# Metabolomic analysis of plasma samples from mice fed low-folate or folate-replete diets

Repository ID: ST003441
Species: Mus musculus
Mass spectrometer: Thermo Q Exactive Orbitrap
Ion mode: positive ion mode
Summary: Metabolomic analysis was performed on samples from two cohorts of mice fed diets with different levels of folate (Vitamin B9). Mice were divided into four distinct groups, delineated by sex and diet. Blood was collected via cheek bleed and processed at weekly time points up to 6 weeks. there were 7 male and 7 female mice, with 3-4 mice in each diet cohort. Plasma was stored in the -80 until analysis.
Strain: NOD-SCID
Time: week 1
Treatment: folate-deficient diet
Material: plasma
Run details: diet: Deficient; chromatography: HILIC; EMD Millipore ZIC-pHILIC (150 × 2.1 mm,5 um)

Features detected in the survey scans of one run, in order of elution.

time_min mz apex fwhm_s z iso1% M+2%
18.23 218.944 2.7e5 11 - - -
18.23 576.829 1.7e5 16 - - -
18.23 492.873 1.4e5 13 - - -
18.23 323.907 1.3e5 12 - - -
18.23 386.908 9.2e4 9 - - -
18.23 302.926 8.8e4 8 - - -
18.23 554.873 8.6e4 9 - - -
18.23 438.859 8.6e4 8 - - -
18.23 584.842 7.9e4 6 - - -
18.25 152.972 5.2e5 15 - - -
18.25 536.837 3.8e5 12 - - -
18.25 642.800 2.1e5 11 - - -
18.25 257.936 1.9e5 19 - - -
18.25 514.855 8.7e4 13 - - -
18.25 598.837 8.5e4 9 - - -
18.25 703.769 8.2e4 9 - - -
18.27 454.891 2.3e5 10 - - -
18.27 626.826 1.4e5 10 - - -
18.27 182.949 8.9e4 16 - - -
18.29 348.927 3.3e5 12 - - -
18.29 414.898 3.1e5 11 - - -
18.29 111.979 2.6e5 13 - - -
18.29 560.855 9.2e4 10 - - -
18.29 307.933 8.1e4 5 - - -
18.31 250.892 8.5e5 12 - - -
18.31 242.963 6.6e5 11 - - -
18.31 308.934 3.6e5 10 - - -
18.31 520.863 1.8e5 11 - - -
18.31 398.925 1.2e5 12 - - -
18.31 176.991 1.2e5 13 - - -
18.31 334.874 7.9e4 6 - - -
18.31 347.926 7.1e4 11 - - -
18.33 146.926 7.6e5 7 - - -
18.33 396.848 2.7e5 41 - - -
18.33 136.999 1.8e5 12 - - -
18.33 226.989 1.7e5 11 - - -
18.33 298.929 1.3e5 16 - - -
18.33 438.917 1.1e5 8 - - -
18.33 241.962 1.1e5 12 - - -
18.33 504.889 8.7e4 8 - - -
18.33 292.960 8.0e4 5 - - -
18.33 268.902 7.5e4 18 - - -
18.35 290.884 7.6e5 42 - - -
18.35 94.930 6.5e5 5 - - -
18.35 332.953 1.6e5 10 - - -
18.35 210.089 1.2e5 31 - - -
18.35 276.908 9.1e4 17 - - -
18.35 674.747 7.1e4 16 - - -
18.37 97.006 3.5e5 13 - - -
18.37 462.820 2.2e5 22 - - -
18.37 568.784 1.3e5 17 - - -
18.37 138.919 1.1e5 33 - - -
18.37 266.981 1.0e5 12 - - -
18.39 184.920 5.2e5 19 - - -
18.39 356.856 4.7e5 42 - - -
18.39 282.955 1.5e5 14 - - -
18.39 89.068 1.4e5 20 - - -
18.39 502.813 1.2e5 39 - - -
18.39 273.910 1.1e5 18 - - -
18.39 429.240 1.0e5 38 - - -
18.39 144.922 8.3e4 16 - - -
18.41 218.103 2.8e5 27 - - -
18.41 127.953 2.0e5 13 - - -
18.41 212.084 1.4e5 26 - - -
18.41 141.110 1.2e5 18 - - -
18.41 145.931 1.2e5 18 - - -
18.41 292.882 1.1e5 24 - - -
18.41 268.864 1.1e5 14 - - -
18.41 584.758 9.1e4 28 - - -
18.41 289.883 9.0e4 14 - - -
18.41 163.133 8.4e4 110 - - -
18.41 197.172 7.1e4 13 - - -
18.43 252.049 7.7e5 58 - - -
18.43 198.923 5.6e5 23 - - -
18.43 306.858 5.5e5 34 - - -
18.43 266.866 5.0e5 36 - - -
18.43 478.794 2.2e5 30 - - -
18.43 130.952 2.0e5 14 - - -
18.43 518.787 1.3e5 32 - - -
18.43 229.120 1.2e5 21 - - -
18.43 457.271 7.4e4 35 - - -
18.45 146.926 8.7e5 12 - - -
18.45 200.894 3.9e5 16 - - -
18.45 372.830 3.5e5 34 - - -
18.45 224.913 3.2e5 16 - - -
18.45 412.822 2.3e5 34 - - -
18.45 494.768 1.5e5 28 - - -
18.45 240.886 1.2e5 18 - - -
18.45 288.007 1.0e5 22 - - -
18.45 80.954 9.6e4 17 - - -
18.45 259.130 9.5e4 30 - - -
18.45 600.733 8.8e4 28 - - -
18.45 173.058 7.8e4 23 - - -
18.47 282.839 5.7e5 22 - - -
18.47 96.928 4.2e5 14 - - -
18.47 143.927 2.4e5 13 - - -
18.47 245.979 2.3e5 22 - - -
18.47 284.837 1.4e5 17 - - -
18.47 308.856 1.3e5 28 - - -
18.47 180.872 1.1e5 11 - - -
